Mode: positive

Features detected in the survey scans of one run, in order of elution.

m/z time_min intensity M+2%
108.969 19.06 1.1e1 -
110.987 19.06 8.1e0 -
402.746 19.08 7.1e0 -
103.970 19.10 1.2e1 -
385.869 19.10 1.1e1 -
146.969 19.13 1.0e1 -
116.961 19.15 1.3e1 -
289.849 19.15 1.1e1 -
340.824 19.15 4.1e0 -
113.969 19.16 1.3e1 -
100.514 19.16 3.0e0 -
126.974 19.18 9.6e0 -
159.971 19.20 9.0e0 -
411.777 19.20 7.1e0 -
289.907 19.20 5.1e0 -
109.972 19.23 9.1e0 -
281.062 19.25 1.8e1 -
138.976 19.27 1.2e1 -
340.846 19.27 6.1e0 -
290.904 19.27 4.1e0 -
147.955 19.28 1.9e1 -
291.840 19.28 1.3e1 -
259.866 19.30 9.0e0 -
380.870 19.30 7.4e0 -
463.748 19.30 4.1e0 -
381.850 19.32 8.2e0 -
142.971 19.33 8.4e0 -
140.958 19.37 1.5e1 -
100.966 19.38 1.4e1 -
163.945 19.42 1.3e1 -
221.098 19.42 1.1e1 -
